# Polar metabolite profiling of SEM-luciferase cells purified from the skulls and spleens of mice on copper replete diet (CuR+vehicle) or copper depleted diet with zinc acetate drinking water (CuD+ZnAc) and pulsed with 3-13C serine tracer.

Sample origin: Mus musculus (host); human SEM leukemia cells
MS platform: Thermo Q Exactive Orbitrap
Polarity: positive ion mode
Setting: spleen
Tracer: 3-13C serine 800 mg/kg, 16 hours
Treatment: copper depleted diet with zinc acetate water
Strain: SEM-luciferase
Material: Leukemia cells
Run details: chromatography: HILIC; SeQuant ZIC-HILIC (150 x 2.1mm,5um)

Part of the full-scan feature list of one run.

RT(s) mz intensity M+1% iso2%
682 254.056 1.3e5 - -
682 247.050 9.3e4 - -
682 351.039 8.6e4 - -
682 315.056 8.4e4 - -
682 301.273 7.2e4 - -
682 97.076 6.0e4 - -
682 100.075 5.8e4 - -
682 161.095 5.1e4 - -
683 269.994 1.2e5 - -
683 158.985 9.5e4 - -
683 141.018 5.8e4 - -
683 226.104 5.6e4 - -
684 82.013 1.8e5 - -
684 203.006 8.2e4 - -
685 141.050 2.8e5 - -
685 134.966 1.4e5 - -
685 217.004 1.4e5 - -
685 224.089 7.6e4 - -
685 156.948 7.5e4 - -
685 409.076 6.4e4 - -
685 230.135 5.5e4 - -
686 203.148 3.5e5 - -
686 461.181 9.3e4 - -
686 183.039 7.2e4 - -
686 163.075 6.3e4 - -
686 164.069 5.6e4 - -
689 206.065 6.6e4 - -
689 337.315 6.6e4 - -
690 119.085 1.5e5 - -
690 286.044 8.2e4 - -
690 329.045 7.6e4 - -
691 619.133 3.6e5 18 -
691 613.126 1.2e5 - -
691 415.006 1.1e5 - -
691 411.091 1.0e5 - -
691 709.901 8.6e4 - -
691 399.373 7.3e4 - -
691 218.063 6.3e4 - -
691 163.147 5.3e4 - -
693 427.063 5.4e5 - -
693 433.014 4.2e5 13 -
693 264.064 1.5e5 - -
693 454.995 1.2e5 - -
693 307.065 1.1e5 - -
693 118.081 8.4e4 - -
693 214.069 6.5e4 - -
693 267.076 5.8e4 - -
695 409.055 2.7e5 - -
695 432.018 8.3e4 - -
695 459.390 7.4e4 - -
695 658.476 6.8e4 - -
695 201.232 6.7e4 - -
695 152.034 6.2e4 - -
695 180.174 5.5e4 - -
695 445.310 5.5e4 - -
696 421.313 7.0e4 - -
696 173.132 6.4e4 - -
696 101.115 5.8e4 - -
696 278.852 5.6e4 - -
697 215.079 2.4e5 - -
697 262.880 2.4e5 - -
697 144.101 7.0e4 - -
697 88.021 6.7e4 - -
697 142.049 6.5e4 - -
697 446.359 6.4e4 - -
697 305.130 5.5e4 - -
698 128.106 7.4e4 - -
698 416.326 6.8e4 - -
698 137.070 6.1e4 - -
698 796.510 5.7e4 - -
699 356.066 1.0e5 - -
699 162.091 6.8e4 - -
699 123.091 6.6e4 - -
699 207.122 6.5e4 - -
699 356.152 6.3e4 - -
699 228.155 6.1e4 - -
700 142.938 3.7e5 - -
700 412.086 7.8e4 - -
700 230.135 5.9e4 - -
700 153.065 5.7e4 - -
700 74.098 5.7e4 - -
702 317.037 4.9e5 17 -
702 542.082 9.4e4 - -
702 380.100 8.3e4 - -
702 305.039 8.1e4 - -
702 240.191 7.3e4 - -
702 296.034 7.0e4 - -
702 309.215 6.9e4 - -
702 114.127 6.4e4 - -
702 128.953 5.9e4 - -
703 119.085 1.6e5 - -
703 269.021 1.2e5 - -
703 352.071 1.1e5 - -
703 335.047 9.0e4 - -
703 244.148 7.9e4 - -
703 372.998 6.6e4 - -
703 241.150 6.4e4 - -
703 225.193 6.3e4 - -
703 254.205 6.1e4 - -
703 196.132 5.3e4 - -
703 273.025 5.1e4 - -
704 357.026 4.4e5 15 -
704 389.013 4.0e5 - -
704 261.986 1.5e5 - -
704 183.964 1.1e5 - -
704 415.251 9.6e4 - -
704 258.162 7.6e4 - -
704 379.006 7.6e4 - -
704 161.164 7.5e4 - -
704 162.054 6.8e4 - -
704 155.044 6.5e4 - -
704 144.174 6.3e4 - -
704 516.086 5.9e4 - -
704 150.054 5.1e4 - -
705 370.079 8.4e4 - -
705 377.307 7.7e4 - -
705 397.376 6.8e4 - -
705 301.273 6.8e4 - -
705 285.196 6.4e4 - -
705 120.090 5.5e4 - -
705 214.069 5.4e4 - -
706 621.407 1.5e5 - -
706 444.006 1.4e5 - -
706 297.045 1.1e5 - -
706 256.024 6.1e4 - -
710 484.946 2.2e5 - -
710 506.911 2.0e5 - -
710 130.086 7.1e4 - -
710 519.227 6.8e4 - -
711 406.076 4.1e5 18 -
711 208.131 5.5e4 - -
712 547.938 2.3e5 - -
712 501.972 1.8e5 - -
712 215.014 1.1e5 - -
712 523.938 1.0e5 - -
712 512.383 7.7e4 - -
712 155.081 6.7e4 - -
712 297.231 6.5e4 - -
712 173.136 6.4e4 - -
713 227.125 7.1e4 - -
713 173.132 6.5e4 - -
713 228.155 6.1e4 - -
714 710.188 1.3e5 - -
714 459.390 5.8e4 - -
714 236.160 5.5e4 - -
716 398.974 3.6e5 18 -
716 119.085 1.6e5 - -
716 175.180 9.1e4 - -
716 455.077 9.1e4 - -
716 404.983 8.4e4 - -
716 183.039 8.3e4 - -
716 224.089 8.1e4 - -
716 283.069 8.0e4 - -
716 430.267 7.9e4 - -
716 299.150 7.9e4 - -
716 340.071 7.1e4 - -
716 192.138 6.8e4 - -
716 163.147 6.4e4 - -
716 263.068 6.4e4 - -
716 310.299 5.4e4 - -
717 192.050 7.6e4 - -
717 438.070 5.1e4 - -
718 828.225 1.1e5 - -
718 710.331 1.1e5 - -
718 363.897 6.2e4 - -
718 137.070 5.5e4 - -
719 119.085 1.6e5 - -
719 194.084 1.2e5 - -
719 299.247 7.2e4 - -
719 254.169 6.9e4 - -
719 174.112 6.0e4 - -
720 418.939 6.6e4 - -
720 221.000 6.4e4 - -
720 337.315 6.1e4 - -
720 238.139 5.6e4 - -
721 319.051 8.3e4 - -
721 828.393 7.2e4 - -
721 440.078 6.4e4 - -
721 114.127 6.1e4 - -
721 267.076 5.3e4 - -
723 216.156 6.8e4 - -
723 155.044 6.1e4 - -
723 214.069 5.6e4 - -
723 355.010 5.4e4 - -
724 188.175 4.1e5 - -
724 443.279 3.6e5 - -
724 270.998 3.1e5 - -
724 429.264 2.9e5 - -
724 266.043 2.5e5 - -
724 234.072 2.0e5 - -
724 284.982 2.0e5 - -
724 345.035 2.0e5 - -
724 464.912 1.5e5 - -
724 304.012 1.5e5 - -
724 286.970 1.4e5 - -
724 249.018 1.4e5 - -
724 259.931 1.3e5 - -
724 245.228 1.3e5 - -
724 292.978 1.2e5 - -
724 118.090 1.0e5 - -
